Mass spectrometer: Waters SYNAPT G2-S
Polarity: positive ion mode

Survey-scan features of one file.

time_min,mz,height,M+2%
9.85,209.012,6.9e3,-
9.85,535.360,5.7e3,-
9.85,451.303,5.2e3,-
9.85,508.369,4.0e3,-
9.85,471.330,3.3e3,-
9.85,290.285,2.9e3,-
9.85,576.418,2.9e3,-
9.85,678.466,2.6e3,-
9.85,481.364,2.5e3,-
9.91,325.272,4.6e4,-
9.91,479.372,4.0e3,-
9.91,705.499,3.5e3,-
9.91,379.282,3.0e3,-
9.91,583.520,2.7e3,-
9.91,350.255,2.6e3,-
9.91,621.402,2.5e3,-
9.99,519.368,3.2e4,-
9.99,628.505,1.5e4,10
9.99,250.179,1.1e4,-
9.99,584.472,7.7e3,-
9.99,170.097,7.0e3,-
9.99,471.365,5.9e3,-
9.99,173.133,4.7e3,-
9.99,547.399,4.5e3,-
9.99,683.447,3.8e3,-
9.99,585.377,3.3e3,-
9.99,649.431,3.3e3,-
9.99,308.296,2.9e3,-
9.99,163.149,2.9e3,-
9.99,175.149,2.6e3,-
10.06,369.298,8.6e4,-
10.06,413.324,8.4e4,-
10.06,391.342,5.9e4,-
10.06,457.350,4.0e4,-
10.06,517.350,1.6e4,-
10.06,452.394,1.4e4,-
10.06,509.345,1.3e4,-
10.06,151.097,1.2e4,-
10.06,429.298,1.0e4,-
10.06,663.480,8.4e3,-
10.06,495.310,8.0e3,-
10.06,496.421,6.5e3,-
10.06,280.264,6.1e3,-
10.06,473.324,5.3e3,-
10.06,605.401,4.0e3,-
10.06,621.395,3.6e3,-
10.06,665.495,3.5e3,40
10.06,236.168,3.0e3,-
10.14,689.495,6.0e4,25
10.14,523.360,3.6e4,-
10.14,495.311,3.6e4,-
10.14,549.375,2.7e4,-
10.14,705.470,1.4e4,34
10.14,687.479,1.4e4,-
10.14,511.286,9.2e3,-
10.14,671.484,8.9e3,-
10.14,491.372,8.3e3,-
10.14,673.500,7.7e3,-
10.14,684.540,5.9e3,-
10.14,661.465,5.3e3,-
10.14,563.392,5.1e3,-
10.14,559.399,4.5e3,-
10.14,631.492,4.5e3,-
10.14,647.486,4.3e3,-
10.14,606.523,3.9e3,-
10.14,563.354,3.8e3,-
10.14,531.403,3.7e3,-
10.14,629.475,3.6e3,-
10.14,425.326,3.5e3,-
10.14,651.582,3.4e3,-
10.14,133.064,3.4e3,-
10.14,643.454,2.9e3,-
10.14,651.406,2.8e3,-
10.14,613.480,2.5e3,-
10.20,531.365,3.3e4,-
10.20,465.319,2.0e4,-
10.20,533.381,1.3e4,-
10.20,547.340,1.1e4,-
10.20,477.355,8.0e3,-
10.20,669.469,6.6e3,-
10.20,591.437,6.2e3,-
10.20,521.381,5.6e3,-
10.20,509.382,5.5e3,-
10.20,577.370,5.2e3,-
10.20,545.381,4.9e3,-
10.20,675.516,4.6e3,-
10.20,524.452,3.6e3,-
10.20,229.142,3.6e3,-
10.20,537.375,3.5e3,-
10.20,347.135,3.0e3,-
10.20,667.453,2.9e3,-
10.20,523.411,2.7e3,-
10.20,363.110,2.6e3,-
10.28,355.070,6.6e4,21
10.28,628.194,5.7e4,43
10.28,649.123,5.3e4,-
10.28,371.101,5.1e4,21
10.28,656.225,3.6e4,40
10.28,633.149,2.9e4,42
10.28,223.064,2.1e4,-
